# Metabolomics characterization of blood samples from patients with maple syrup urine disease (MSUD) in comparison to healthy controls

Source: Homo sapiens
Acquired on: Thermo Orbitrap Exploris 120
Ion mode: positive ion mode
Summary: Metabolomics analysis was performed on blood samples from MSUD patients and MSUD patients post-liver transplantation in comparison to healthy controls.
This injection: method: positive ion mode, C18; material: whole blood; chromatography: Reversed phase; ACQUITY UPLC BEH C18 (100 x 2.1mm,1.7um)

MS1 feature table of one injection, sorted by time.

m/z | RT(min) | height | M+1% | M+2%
750.5585 | 7.36 | 6.7e6 | 62 | 17
449.3298 | 7.36 | 1.7e6 | - | -
208.9181 | 7.36 | 1.5e6 | - | -
281.1643 | 7.36 | 1.4e6 | - | -
376.2392 | 7.36 | 1.0e6 | - | -
419.2275 | 7.36 | 9.7e5 | - | -
449.5402 | 7.36 | 9.6e5 | - | -
409.1826 | 7.36 | 8.0e5 | - | -
275.1190 | 7.37 | 6.3e6 | - | -
273.1667 | 7.37 | 3.3e6 | - | -
701.4085 | 7.37 | 3.2e6 | 47 | -
102.1478 | 7.37 | 2.8e6 | - | -
102.1242 | 7.37 | 2.4e6 | - | -
373.7457 | 7.37 | 1.4e6 | - | -
359.7688 | 7.37 | 9.8e5 | - | -
158.9640 | 7.37 | 9.6e5 | - | -
607.3895 | 7.37 | 8.9e5 | - | -
784.4636 | 7.37 | 8.2e5 | - | -
586.4560 | 7.37 | 8.0e5 | - | -
89.1158 | 7.38 | 6.7e6 | - | -
173.0783 | 7.38 | 4.5e6 | - | -
764.5358 | 7.38 | 2.7e6 | - | -
746.5083 | 7.38 | 2.5e6 | 48 | -
724.5266 | 7.38 | 2.3e6 | 36 | -
223.8837 | 7.38 | 2.1e6 | - | -
281.8423 | 7.38 | 1.5e6 | - | -
216.9225 | 7.38 | 1.2e6 | - | -
768.4901 | 7.38 | 1.2e6 | - | -
457.2759 | 7.38 | 1.1e6 | - | -
502.3152 | 7.38 | 1.1e6 | - | -
326.8321 | 7.38 | 1.1e6 | - | -
250.9027 | 7.38 | 1.0e6 | - | -
365.1568 | 7.38 | 9.8e5 | - | -
369.3509 | 7.38 | 8.2e5 | - | -
762.4825 | 7.38 | 7.9e5 | - | -
102.1321 | 7.39 | 2.7e6 | - | -
148.0967 | 7.39 | 1.6e6 | - | -
217.1045 | 7.39 | 1.6e6 | - | -
317.7845 | 7.39 | 1.1e6 | - | -
239.8577 | 7.39 | 2.6e6 | - | -
299.8132 | 7.39 | 2.5e6 | - | -
84.0667 | 7.39 | 1.6e6 | - | -
259.1513 | 7.39 | 1.6e6 | - | -
224.8647 | 7.39 | 1.2e6 | - | -
516.6816 | 7.39 | 9.3e5 | - | -
267.1852 | 7.40 | 1.7e6 | - | -
222.8676 | 7.40 | 1.7e6 | - | -
196.8649 | 7.40 | 1.6e6 | - | -
357.7717 | 7.40 | 1.6e6 | - | -
84.0779 | 7.40 | 1.3e6 | - | -
198.8620 | 7.40 | 1.3e6 | - | -
301.8105 | 7.40 | 1.2e6 | - | -
382.7936 | 7.40 | 8.7e5 | - | -
98.9190 | 7.41 | 7.5e6 | - | -
102.1091 | 7.41 | 2.7e6 | - | -
241.8547 | 7.41 | 2.4e6 | - | -
266.8766 | 7.41 | 1.7e6 | - | -
232.8963 | 7.41 | 1.4e6 | - | -
415.7301 | 7.41 | 9.6e5 | - | -
150.1124 | 7.42 | 4.9e6 | - | -
421.2665 | 7.42 | 4.8e6 | - | -
79.9902 | 7.42 | 3.2e6 | - | -
122.9246 | 7.42 | 2.4e6 | - | -
102.1330 | 7.42 | 2.2e6 | - | -
106.9508 | 7.42 | 2.0e6 | - | -
170.8542 | 7.42 | 1.6e6 | - | -
230.8098 | 7.42 | 1.4e6 | - | -
228.8126 | 7.42 | 1.3e6 | - | -
283.8392 | 7.42 | 1.3e6 | - | -
330.7527 | 7.42 | 1.1e6 | - | -
240.8387 | 7.42 | 1.0e6 | - | -
208.8908 | 7.42 | 8.4e5 | - | -
413.7328 | 7.42 | 7.9e5 | - | -
181.8991 | 7.42 | 3.0e6 | - | -
297.8161 | 7.42 | 2.7e6 | - | -
165.9253 | 7.42 | 2.2e6 | - | -
197.8731 | 7.42 | 1.8e6 | - | -
324.8350 | 7.42 | 1.3e6 | - | -
138.9064 | 7.42 | 1.3e6 | - | -
371.7486 | 7.42 | 1.2e6 | - | -
282.8504 | 7.42 | 1.2e6 | - | -
225.8808 | 7.42 | 1.2e6 | - | -
348.7241 | 7.42 | 9.9e5 | - | -
474.6969 | 7.42 | 9.9e5 | - | -
489.6627 | 7.42 | 9.7e5 | - | -
493.3643 | 7.42 | 9.3e5 | - | -
248.8702 | 7.42 | 9.0e5 | - | -
199.8706 | 7.42 | 8.1e5 | - | -
114.8929 | 7.43 | 8.3e6 | - | -
139.9146 | 7.43 | 7.4e6 | - | -
123.9408 | 7.43 | 6.9e6 | - | -
315.7873 | 7.43 | 2.4e6 | - | -
288.7683 | 7.43 | 2.0e6 | - | -
255.8315 | 7.43 | 1.9e6 | - | -
212.8387 | 7.43 | 1.8e6 | - | -
106.0865 | 7.43 | 1.6e6 | - | -
257.8288 | 7.43 | 1.6e6 | - | -
340.8088 | 7.43 | 1.6e6 | - | -
183.8964 | 7.43 | 1.2e6 | - | -
406.6824 | 7.43 | 1.2e6 | - | -
172.8515 | 7.43 | 1.2e6 | - | -
429.7066 | 7.43 | 1.0e6 | - | -
391.7167 | 7.43 | 1.0e6 | - | -
458.7229 | 7.43 | 9.5e5 | - | -
302.7451 | 7.43 | 9.2e5 | - | -
206.8937 | 7.43 | 8.3e5 | - | -
298.8246 | 7.43 | 8.3e5 | - | -
387.7225 | 7.43 | 8.3e5 | - | -
463.6520 | 7.43 | 7.7e5 | - | -
431.7041 | 7.44 | 1.6e6 | - | -
560.5005 | 7.44 | 1.4e6 | - | -
141.9128 | 7.44 | 1.3e6 | - | -
238.8415 | 7.44 | 1.2e6 | - | -
329.7639 | 7.44 | 1.1e6 | - | -
355.7747 | 7.44 | 1.1e6 | - | -
362.7006 | 7.44 | 9.6e5 | - | -
445.6809 | 7.44 | 9.6e5 | - | -
375.7429 | 7.44 | 9.4e5 | - | -
610.1830 | 7.44 | 8.5e5 | - | -
244.7868 | 7.44 | 8.0e5 | - | -
100.9173 | 7.44 | 8.0e5 | - | -
505.6367 | 7.44 | 7.9e5 | - | -
447.6781 | 7.45 | 1.8e6 | - | -
116.8910 | 7.45 | 1.7e6 | - | -
272.7943 | 7.45 | 1.5e6 | - | -
304.7422 | 7.45 | 1.4e6 | - | -
246.7838 | 7.45 | 1.1e6 | - | -
404.6850 | 7.45 | 1.0e6 | - | -
270.7972 | 7.45 | 1.0e6 | - | -
398.7675 | 7.45 | 8.4e5 | - | -
154.8803 | 7.45 | 8.2e5 | - | -
377.1928 | 7.46 | 1.2e7 | - | -
493.2763 | 7.46 | 1.0e7 | - | -
113.1075 | 7.46 | 9.6e6 | - | -
141.1134 | 7.46 | 6.3e6 | - | -
319.1511 | 7.46 | 5.1e6 | 19 | -
129.1023 | 7.46 | 2.4e6 | - | -
313.7899 | 7.46 | 2.1e6 | - | -
214.8358 | 7.46 | 2.0e6 | - | -
127.0727 | 7.46 | 1.5e6 | - | -
331.7610 | 7.46 | 1.4e6 | - | -
286.7712 | 7.46 | 1.4e6 | - | -
290.7657 | 7.46 | 1.3e6 | - | -
249.1845 | 7.46 | 1.3e6 | - | -
271.8056 | 7.46 | 1.3e6 | - | -
389.7195 | 7.46 | 1.1e6 | - | -
433.7013 | 7.46 | 1.1e6 | - | -
400.7647 | 7.46 | 1.1e6 | - | -
273.8027 | 7.46 | 1.0e6 | - | -
473.4390 | 7.46 | 9.1e5 | - | -
576.4743 | 7.46 | 8.9e5 | - | -
140.9035 | 7.46 | 8.6e5 | - | -
346.7269 | 7.46 | 8.5e5 | - | -
306.7396 | 7.46 | 8.3e5 | - | -
224.8920 | 7.46 | 8.3e5 | - | -
495.2763 | 7.46 | 8.3e5 | - | -
261.1096 | 7.46 | 1.4e6 | - | -
520.5081 | 7.46 | 1.2e6 | - | -
269.2008 | 7.46 | 9.4e5 | - | -
449.6754 | 7.46 | 8.9e5 | - | -
591.5812 | 7.46 | 8.8e5 | - | -
88.0761 | 7.47 | 8.2e6 | - | -
563.5500 | 7.47 | 5.1e6 | 45 | -
134.0713 | 7.47 | 3.6e6 | - | -
561.5345 | 7.47 | 2.6e6 | 27 | -
339.3446 | 7.47 | 2.0e6 | - | -
156.1382 | 7.47 | 2.0e6 | - | -
135.1168 | 7.47 | 1.4e6 | - | -
227.1751 | 7.47 | 1.2e6 | - | -
177.1636 | 7.47 | 9.8e5 | - | -
163.1481 | 7.47 | 9.3e5 | - | -
225.1959 | 7.47 | 8.7e5 | - | -
98.9845 | 7.47 | 8.2e5 | - | -
254.2475 | 7.48 | 7.8e6 | 18 | -
247.2416 | 7.48 | 7.4e6 | 22 | -
245.2260 | 7.48 | 4.0e6 | - | -
278.2475 | 7.48 | 2.9e6 | - | -
212.2006 | 7.48 | 2.7e6 | - | -
226.2164 | 7.48 | 2.3e6 | - | -
228.2320 | 7.48 | 2.1e6 | - | -
100.0760 | 7.48 | 2.0e6 | - | -
447.2915 | 7.48 | 1.8e6 | - | -
778.5373 | 7.48 | 1.5e6 | - | -
149.1324 | 7.48 | 1.4e6 | - | -
552.3217 | 7.48 | 1.3e6 | - | -
70.5688 | 7.48 | 1.1e6 | - | -
706.5363 | 7.48 | 1.1e6 | - | -
268.2631 | 7.48 | 9.9e5 | - | -
79.0547 | 7.48 | 8.4e5 | - | -
131.0855 | 7.48 | 7.7e5 | - | -
95.0442 | 7.49 | 8.5e6 | - | -
103.1120 | 7.49 | 8.1e6 | - | -
455.3204 | 7.49 | 4.1e6 | - | -
198.1851 | 7.49 | 3.1e6 | - | -
184.1694 | 7.49 | 2.6e6 | - | -
170.1538 | 7.49 | 2.5e6 | - | -
300.2776 | 7.49 | 1.8e6 | - | -
79.0759 | 7.49 | 1.7e6 | - | -
312.3257 | 7.49 | 1.2e6 | - | -
150.0266 | 7.49 | 1.2e6 | - | -
